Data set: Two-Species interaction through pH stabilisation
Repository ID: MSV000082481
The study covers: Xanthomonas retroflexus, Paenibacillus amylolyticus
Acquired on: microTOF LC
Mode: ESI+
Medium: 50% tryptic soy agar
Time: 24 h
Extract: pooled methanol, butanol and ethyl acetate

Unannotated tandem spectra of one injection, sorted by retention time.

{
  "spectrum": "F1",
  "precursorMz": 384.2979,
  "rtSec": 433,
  "mz": [124.1122, 133.0671, 152.1065, 153.1077, 170.1189, 171.1202, 198.1135, 216.1206, 338.3058, 339.3069],
  "intensity": [11.7, 6.0, 22.4, 5.0, 41.2, 4.3, 12.8, 8.1, 100.0, 19.3]
}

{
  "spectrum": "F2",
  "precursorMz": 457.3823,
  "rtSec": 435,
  "mz": [116.0701, 158.0812, 282.2823, 380.3180, 381.3194, 398.3264, 399.3337],
  "intensity": [36.4, 39.6, 10.3, 53.8, 23.1, 100.0, 20.1]
}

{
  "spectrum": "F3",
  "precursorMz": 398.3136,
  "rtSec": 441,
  "mz": [98.0586, 128.0725, 138.1282, 139.1313, 144.0660, 156.0645, 166.1220, 184.1338, 185.1394, 212.1320, 230.1367, 284.2566, 296.2916, 352.3224, 353.3242, 354.3242],
  "intensity": [6.5, 5.1, 11.0, 3.1, 3.1, 3.6, 6.8, 48.5, 5.0, 3.9, 4.2, 3.2, 3.2, 100.0, 23.5, 4.0]
}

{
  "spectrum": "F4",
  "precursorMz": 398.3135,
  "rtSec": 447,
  "mz": [98.0592, 127.0399, 128.0698, 138.1279, 144.0661, 156.0646, 166.1235, 184.1338, 185.1354, 212.1267, 230.1410, 352.3217, 353.3242, 354.3285],
  "intensity": [3.2, 2.0, 3.7, 15.0, 2.9, 3.8, 5.3, 30.0, 3.8, 4.1, 4.2, 100.0, 25.8, 4.6]
}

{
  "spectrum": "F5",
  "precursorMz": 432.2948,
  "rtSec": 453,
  "mz": [91.0526, 98.0597, 119.0727, 172.1130, 200.1083, 201.1107, 218.1190, 219.1228, 246.1140, 264.1259, 386.3058, 387.3067, 388.3067],
  "intensity": [3.4, 2.6, 3.1, 16.3, 11.4, 2.2, 47.8, 8.8, 10.4, 3.7, 100.0, 34.4, 4.5]
}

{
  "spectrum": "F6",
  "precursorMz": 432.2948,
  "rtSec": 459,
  "mz": [98.0586, 119.0719, 172.1124, 200.1076, 201.1095, 218.1194, 219.1212, 246.1137, 264.1263, 386.3057, 387.3073, 388.3122],
  "intensity": [2.1, 2.0, 16.2, 15.0, 2.6, 46.7, 7.4, 8.8, 5.2, 100.0, 31.4, 4.6]
}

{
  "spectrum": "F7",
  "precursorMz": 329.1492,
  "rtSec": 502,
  "mz": [186.2220, 187.2263, 326.3788, 327.3820],
  "intensity": [22.6, 6.7, 100.0, 40.4]
}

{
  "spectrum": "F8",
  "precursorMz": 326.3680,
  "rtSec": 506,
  "mz": [184.2064, 186.2224, 187.2278],
  "intensity": [8.0, 100.0, 11.2]
}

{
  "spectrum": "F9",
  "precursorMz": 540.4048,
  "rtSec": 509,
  "mz": [102.0928, 123.1187, 283.2651, 284.2667, 300.2944, 340.3225, 341.3256, 366.3387],
  "intensity": [3.8, 3.8, 42.5, 10.1, 4.2, 100.0, 19.5, 7.8]
}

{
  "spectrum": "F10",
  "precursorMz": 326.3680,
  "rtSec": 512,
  "mz": [184.2064, 186.2227, 187.2244],
  "intensity": [6.6, 100.0, 10.1]
}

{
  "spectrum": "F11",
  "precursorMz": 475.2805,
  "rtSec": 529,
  "mz": [175.0129, 251.0475, 252.0517, 307.1101, 308.1154, 363.1716, 364.1750],
  "intensity": [2.4, 100.0, 14.9, 95.1, 15.0, 65.5, 18.2]
}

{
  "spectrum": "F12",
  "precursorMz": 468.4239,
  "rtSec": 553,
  "mz": [102.0916, 311.2955, 312.2999, 328.3206, 329.3254, 368.3524, 369.3552, 370.3586],
  "intensity": [6.2, 79.7, 15.1, 23.6, 4.8, 100.0, 25.3, 4.4]
}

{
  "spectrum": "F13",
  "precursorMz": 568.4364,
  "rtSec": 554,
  "mz": [102.0902, 123.1169, 311.2957, 312.2982, 328.3209, 368.3535, 369.3552, 370.3575, 394.3717, 395.3715],
  "intensity": [4.6, 6.4, 39.4, 9.2, 2.7, 100.0, 23.5, 3.8, 5.4, 4.4]
}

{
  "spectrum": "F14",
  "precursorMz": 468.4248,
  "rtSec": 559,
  "mz": [102.0884, 311.2964, 312.2981, 328.3210, 329.3247, 368.3531, 369.3555],
  "intensity": [4.1, 63.1, 12.9, 14.3, 3.0, 100.0, 24.9]
}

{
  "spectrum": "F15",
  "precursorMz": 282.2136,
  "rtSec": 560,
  "mz": [106.0639, 134.0961, 135.0993, 210.1281, 211.1364, 212.1360],
  "intensity": [4.5, 100.0, 9.9, 28.1, 19.0, 4.4]
}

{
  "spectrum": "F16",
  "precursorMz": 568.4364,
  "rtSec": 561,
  "mz": [102.0907, 123.1176, 311.2954, 312.3025, 328.3158, 368.3532, 369.3547, 370.3536, 394.3742],
  "intensity": [5.9, 4.8, 45.6, 8.3, 4.3, 100.0, 28.9, 4.0, 6.4]
}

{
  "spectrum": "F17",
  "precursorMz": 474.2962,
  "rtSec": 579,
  "mz": [250.0639, 251.0635, 306.1263, 307.1285, 362.1871, 363.1898, 364.1931, 418.2525, 419.2540],
  "intensity": [34.7, 5.3, 55.5, 10.4, 100.0, 22.6, 4.5, 8.4, 5.2]
}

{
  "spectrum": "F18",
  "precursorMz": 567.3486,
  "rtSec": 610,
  "mz": [157.1012, 163.1097, 219.1729, 236.1237, 251.1427, 282.2785, 307.2065, 308.2092, 363.2686, 364.2714, 513.3709],
  "intensity": [27.3, 4.9, 29.6, 5.1, 16.4, 4.6, 36.6, 5.8, 100.0, 19.2, 9.3]
}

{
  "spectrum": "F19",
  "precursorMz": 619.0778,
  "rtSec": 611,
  "mz": [289.9431, 331.9603, 393.9654, 413.9721, 415.9691, 455.9819, 457.9777, 475.9919, 477.9868, 540.0093, 558.0123],
  "intensity": [15.5, 13.6, 24.6, 27.7, 12.1, 36.0, 13.0, 18.9, 53.4, 100.0, 36.5]
}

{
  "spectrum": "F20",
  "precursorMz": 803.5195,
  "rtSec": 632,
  "mz": [301.1423, 302.1407, 413.2672, 414.2672, 415.2727],
  "intensity": [13.6, 3.6, 100.0, 23.9, 6.0]
}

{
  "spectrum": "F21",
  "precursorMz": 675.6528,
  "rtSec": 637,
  "mz": [97.0984, 111.1144, 114.0919, 121.1011, 135.1170, 163.1504, 184.1687, 198.1859, 212.2017, 226.2187, 254.2530, 268.2631, 303.3050, 304.3097, 321.3166, 322.3190, 338.3435, 339.3458],
  "intensity": [6.0, 4.4, 3.8, 5.6, 6.2, 4.7, 3.9, 4.3, 3.9, 5.0, 4.9, 5.4, 23.2, 5.3, 36.7, 8.6, 100.0, 26.5]
}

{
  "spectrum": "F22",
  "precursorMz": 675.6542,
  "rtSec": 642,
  "mz": [97.1001, 109.0996, 111.1104, 121.0999, 149.1345, 198.1857, 226.2171, 240.2351, 254.2529, 268.2636, 282.2821, 303.3064, 304.3097, 321.3154, 322.3187, 338.3438, 339.3466, 340.3518],
  "intensity": [3.7, 3.9, 3.5, 4.3, 4.1, 3.9, 5.7, 3.9, 5.7, 4.1, 3.6, 21.1, 5.4, 47.1, 7.9, 100.0, 25.5, 4.1]
}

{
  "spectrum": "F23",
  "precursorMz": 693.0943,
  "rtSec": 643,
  "mz": [188.1420, 223.0674, 225.0506, 234.1490, 299.0622, 300.0611, 301.0595, 357.0695, 359.0368, 402.9846, 416.0334, 417.0309, 418.0370, 419.0008, 419.9984, 420.9937, 491.0491, 689.5191],
  "intensity": [38.3, 38.3, 60.9, 100.0, 68.4, 43.4, 41.5, 40.5, 37.1, 98.0, 46.3, 97.6, 49.0, 56.3, 52.4, 63.3, 47.3, 35.7]
}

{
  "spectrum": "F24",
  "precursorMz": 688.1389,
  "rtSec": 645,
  "mz": [149.0459, 167.0530, 223.0648, 225.0440, 266.9988, 281.0495, 285.0099, 286.0106, 299.0620, 300.0632, 341.0176, 342.0176, 355.0713, 356.0723, 357.0660, 359.0304, 360.0293, 361.0266],
  "intensity": [18.9, 19.8, 56.3, 50.8, 28.6, 27.0, 53.8, 18.3, 50.2, 19.7, 32.9, 23.0, 93.3, 41.2, 28.5, 100.0, 37.3, 23.1]
}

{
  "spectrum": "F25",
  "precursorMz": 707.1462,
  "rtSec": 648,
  "mz": [223.0638, 224.0667, 225.0510, 281.0541, 282.0523, 285.0160, 286.0128, 287.0080, 299.0629, 300.0637, 301.0601, 355.0721, 356.0713, 357.0704, 358.0620, 359.0343, 360.0334, 361.0272],
  "intensity": [65.5, 26.7, 38.4, 22.7, 20.9, 33.0, 25.4, 26.0, 49.1, 37.0, 43.5, 94.5, 86.9, 100.0, 29.8, 41.7, 31.5, 32.2]
}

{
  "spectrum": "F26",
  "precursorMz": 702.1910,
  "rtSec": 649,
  "mz": [223.0661, 225.0459, 267.0028, 281.0502, 285.0120, 297.0808, 299.0637, 300.0658, 341.0202, 355.0707, 356.0716, 357.0697, 359.0308, 360.0282, 361.0269, 371.1051, 373.0856, 429.0881],
  "intensity": [33.8, 22.8, 11.5, 17.8, 28.7, 8.0, 43.6, 11.0, 13.8, 100.0, 25.9, 17.3, 47.3, 8.9, 7.5, 8.3, 7.9, 12.6]
}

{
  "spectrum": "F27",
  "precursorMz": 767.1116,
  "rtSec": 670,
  "mz": [223.0650, 225.0501, 281.0515, 299.0631, 301.0609, 355.0698, 356.0702, 357.0676, 400.9836, 401.9874, 402.9842, 417.0354, 418.9960, 419.9951, 420.9948, 476.0050, 477.0025, 491.0545],
  "intensity": [79.4, 61.1, 44.0, 92.4, 45.0, 86.1, 44.8, 52.4, 63.4, 78.7, 100.0, 49.3, 63.2, 68.1, 90.9, 40.5, 50.0, 65.3]
}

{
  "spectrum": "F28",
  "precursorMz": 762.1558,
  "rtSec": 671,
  "mz": [167.0555, 223.0646, 225.0462, 239.0958, 281.0513, 299.0624, 355.0699, 356.0700, 359.0303, 400.9832, 401.9840, 415.0381, 418.9931, 419.9937, 420.9904, 475.0014, 489.0533, 490.0544],
  "intensity": [25.0, 66.1, 43.7, 25.6, 32.5, 83.2, 93.9, 26.7, 32.0, 93.3, 32.9, 48.0, 100.0, 35.4, 29.7, 64.6, 54.2, 29.4]
}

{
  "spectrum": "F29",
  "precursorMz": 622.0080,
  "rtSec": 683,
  "mz": [313.1810, 314.1842, 393.9688, 477.9867, 540.0053, 553.3870],
  "intensity": [100.0, 22.8, 28.0, 33.9, 57.5, 34.8]
}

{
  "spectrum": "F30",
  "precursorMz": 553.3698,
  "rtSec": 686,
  "mz": [263.1997, 312.1748, 313.1819, 314.1845, 315.1805],
  "intensity": [4.4, 2.9, 100.0, 18.3, 6.0]
}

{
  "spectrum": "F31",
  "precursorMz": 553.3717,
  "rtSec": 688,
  "mz": [263.1991, 312.1752, 313.1828, 314.1842, 315.1809],
  "intensity": [9.3, 3.5, 100.0, 14.9, 5.5]
}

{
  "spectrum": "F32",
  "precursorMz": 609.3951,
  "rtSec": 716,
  "mz": [369.2077, 441.2330, 479.2683],
  "intensity": [93.7, 100.0, 40.0]
}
